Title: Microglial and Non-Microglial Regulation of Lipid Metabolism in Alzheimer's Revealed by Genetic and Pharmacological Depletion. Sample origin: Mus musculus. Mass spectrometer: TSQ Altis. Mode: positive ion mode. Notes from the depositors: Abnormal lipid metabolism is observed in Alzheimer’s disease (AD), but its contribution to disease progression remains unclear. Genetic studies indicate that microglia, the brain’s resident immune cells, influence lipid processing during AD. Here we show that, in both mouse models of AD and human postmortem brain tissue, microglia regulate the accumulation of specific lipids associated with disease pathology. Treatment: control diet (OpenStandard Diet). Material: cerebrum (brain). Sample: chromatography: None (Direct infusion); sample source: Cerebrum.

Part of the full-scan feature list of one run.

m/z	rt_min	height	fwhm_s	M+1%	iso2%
929.1	0.48	5.5e4	24	-	-
643.2	0.50	1.2e5	15	-	-
948.2	0.50	9.9e4	16	45	-
950.6	0.50	8.8e4	277	-	-
644.1	0.50	8.7e4	15	-	-
538.6	0.50	7.6e4	9	-	-
598.0	0.50	7.4e4	14	-	-
954.1	0.50	6.3e4	6	-	-
699.2	0.52	1.3e5	6	-	-
587.7	0.52	1.0e5	7	-	-
907.6	0.52	7.8e4	31	-	-
970.7	0.52	7.7e4	273	-	-
887.4	0.52	7.7e4	14	-	-
640.0	0.52	7.1e4	9	-	-
991.1	0.52	6.6e4	14	-	-
909.2	0.52	5.8e4	24	-	-
540.9	0.53	1.0e5	18	-	-
534.6	0.53	1.0e5	6	-	-
703.0	0.53	8.6e4	9	-	-
965.0	0.53	6.8e4	16	-	-
959.9	0.53	6.4e4	7	-	-
997.0	0.53	5.2e4	20	-	-
936.1	0.53	4.9e4	5	-	-
972.2	0.55	1.1e5	11	-	-
827.1	0.55	1.0e5	9	-	-
705.0	0.55	9.3e4	6	-	-
998.4	0.55	6.6e4	9	99	-
968.5	0.55	6.2e4	8	-	-
997.5	0.55	6.1e4	22	-	-
993.6	0.55	5.2e4	31	-	-
990.2	0.55	4.9e4	8	-	-
618.8	0.57	1.3e5	7	-	-
613.8	0.57	1.2e5	16	-	-
930.0	0.57	1.1e5	8	-	-
938.1	0.57	9.1e4	12	-	-
638.6	0.57	8.7e4	23	-	-
665.6	0.57	8.0e4	8	-	-
624.9	0.57	7.9e4	10	-	-
967.1	0.57	6.8e4	20	-	-
601.9	0.58	1.2e5	8	-	-
650.2	0.58	9.8e4	16	-	-
987.6	0.58	8.5e4	7	-	-
958.3	0.58	6.8e4	31	-	-
565.9	0.58	4.3e4	8	-	-
697.7	0.60	1.2e5	7	-	-
878.4	0.60	1.2e5	274	-	-
720.1	0.60	1.1e5	8	-	-
620.4	0.60	9.0e4	17	-	-
946.8	0.60	5.1e4	7	-	-
977.2	0.62	8.9e4	7	-	-
886.5	0.62	8.3e4	17	-	-
891.9	0.62	7.5e4	8	-	-
898.1	0.62	7.0e4	7	-	-
686.7	0.63	1.3e5	7	-	-
510.9	0.63	1.2e5	8	-	-
711.7	0.63	1.1e5	12	-	-
591.8	0.63	1.0e5	6	-	-
581.7	0.63	1.0e5	6	-	-
640.9	0.63	8.9e4	7	-	-
666.0	0.63	8.4e4	10	-	-
937.2	0.63	5.3e4	14	-	-
933.6	0.65	8.5e4	275	-	-
967.8	0.65	8.0e4	10	-	-
654.0	0.65	7.5e4	6	-	-
999.0	0.65	7.2e4	12	-	-
946.1	0.65	7.2e4	17	-	-
964.3	0.65	6.7e4	22	-	-
963.5	0.65	6.5e4	25	-	-
592.4	0.67	1.2e5	23	-	-
857.8	0.67	1.1e5	11	-	-
855.9	0.68	1.1e5	14	-	-
646.7	0.68	1.0e5	10	-	-
606.6	0.68	9.3e4	14	-	-
666.5	0.68	8.5e4	270	-	-
912.1	0.68	7.0e4	9	-	-
923.4	0.70	7.9e4	275	-	-
908.2	0.70	7.6e4	7	-	-
942.0	0.70	7.0e4	9	-	-
992.2	0.70	6.5e4	22	-	-
928.1	0.70	4.5e4	11	-	-
612.4	0.72	1.1e5	16	-	-
718.0	0.72	8.6e4	7	-	-
939.1	0.72	8.6e4	12	-	-
988.0	0.72	5.3e4	11	-	-
638.4	0.73	1.3e5	16	-	-
684.9	0.73	1.2e5	19	-	-
887.8	0.73	1.0e5	10	-	-
612.0	0.73	9.2e4	12	-	-
979.5	0.73	7.2e4	24	-	-
638.8	0.75	1.1e5	8	-	-
622.0	0.75	1.1e5	10	-	-
623.0	0.75	9.4e4	37	-	-
993.1	0.75	9.3e4	265	-	-
922.6	0.75	8.3e4	40	-	-
976.9	0.75	8.2e4	17	-	-
927.7	0.75	8.1e4	279	-	-
988.9	0.75	6.6e4	14	-	-
889.6	0.77	1.2e5	269	-	-
624.5	0.77	1.1e5	258	-	-
882.8	0.77	1.1e5	6	-	-
729.9	0.77	1.1e5	22	-	-
971.3	0.77	1.0e5	258	-	-
521.5	0.77	1.0e5	6	-	-
595.9	0.77	8.9e4	8	-	-
960.4	0.77	7.1e4	20	-	-
973.5	0.77	6.8e4	24	-	-
883.6	0.78	1.3e5	264	-	-
678.4	0.78	1.2e5	13	-	-
628.0	0.78	1.2e5	15	-	-
536.8	0.78	1.1e5	9	-	-
663.8	0.78	1.1e5	4	-	-
552.2	0.78	1.1e5	15	-	-
871.1	0.78	1.1e5	8	-	-
622.4	0.78	1.0e5	22	-	-
903.9	0.78	8.6e4	260	-	-
934.3	0.78	8.3e4	8	93	-
892.1	0.78	8.0e4	9	-	-
995.1	0.78	6.1e4	33	-	-
997.4	0.78	5.9e4	6	-	-
506.3	0.80	1.2e5	17	-	-
608.3	0.80	8.2e4	15	-	-
960.9	0.80	7.7e4	15	-	-
998.6	0.80	7.6e4	18	-	-
943.1	0.80	7.5e4	263	-	-
906.2	0.80	7.2e4	34	-	-
948.3	0.82	1.3e5	13	-	-
824.2	0.82	1.3e5	9	-	-
670.4	0.82	1.2e5	295	-	-
861.5	0.82	1.2e5	30	-	-
716.1	0.82	9.8e4	8	-	-
930.7	0.82	9.5e4	5	-	-
942.2	0.82	7.8e4	6	-	-
613.0	0.82	7.7e4	8	-	-
929.7	0.82	7.7e4	254	-	-
917.3	0.82	7.0e4	11	-	-
955.7	0.82	6.8e4	22	-	-
961.5	0.82	6.8e4	26	-	-
959.7	0.82	6.2e4	10	-	-
606.5	0.83	1.3e5	263	-	-
874.6	0.83	1.2e5	29	-	-
886.7	0.83	1.2e5	260	-	-
658.2	0.83	1.1e5	7	-	-
969.6	0.83	1.1e5	271	-	-
951.6	0.83	9.4e4	33	-	-
971.7	0.83	9.4e4	260	-	-
524.4	0.83	8.8e4	12	-	-
626.0	0.83	8.3e4	8	-	-
959.4	0.83	7.6e4	23	-	-
996.8	0.83	7.3e4	264	-	-
580.4	0.85	1.3e5	31	-	-
857.6	0.85	1.2e5	267	-	-
869.6	0.85	1.2e5	266	-	-
520.4	0.85	1.1e5	33	-	-
663.0	0.85	1.1e5	10	-	-
946.6	0.85	1.0e5	12	-	-
638.0	0.85	1.0e5	8	-	-
607.1	0.85	9.4e4	258	-	-
936.6	0.85	8.9e4	282	-	-
983.4	0.85	7.4e4	23	-	-
991.6	0.85	7.1e4	41	-	-
927.5	0.85	6.9e4	8	-	-
977.6	0.85	6.8e4	264	-	-
588.4	0.87	1.3e5	43	-	-
698.1	0.87	1.3e5	252	-	-
665.4	0.87	1.2e5	257	-	-
703.5	0.87	1.2e5	280	-	-
829.9	0.87	1.2e5	6	-	-
721.6	0.87	1.1e5	12	-	-
667.3	0.87	1.1e5	18	-	-
889.3	0.87	1.0e5	11	-	-
668.2	0.87	9.3e4	276	-	-
564.1	0.87	8.7e4	23	-	-
918.0	0.87	8.1e4	261	-	-
975.6	0.87	7.9e4	277	97	-
973.9	0.87	7.8e4	262	-	-
923.7	0.87	7.1e4	34	-	-
982.5	0.87	7.0e4	278	-	-
650.5	0.89	1.1e5	263	-	-
518.9	0.89	1.1e5	8	-	-
866.3	0.89	1.0e5	11	-	-
826.0	0.89	9.9e4	11	-	-
932.5	0.89	9.2e4	272	-	-
909.5	0.89	9.2e4	273	-	-
707.8	0.90	1.2e5	253	-	-
896.9	0.90	1.2e5	6	-	-
894.2	0.90	1.1e5	250	-	-
513.8	0.90	9.3e4	8	-	-
997.9	0.90	8.6e4	261	93	-
886.5	0.90	8.0e4	11	-	-
981.9	0.90	7.9e4	7	-	-
978.5	0.90	7.5e4	248	-	-
988.5	0.90	7.3e4	278	-	-
964.6	0.90	7.3e4	15	-	-
655.5	0.90	7.0e4	254	-	-
954.5	0.92	9.9e4	10	72	-
980.0	0.92	9.4e4	4	-	-
608.8	0.92	9.3e4	252	-	-
926.1	0.92	9.3e4	7	-	-
540.0	0.92	9.0e4	10	-	-
882.3	0.92	9.0e4	8	-	-
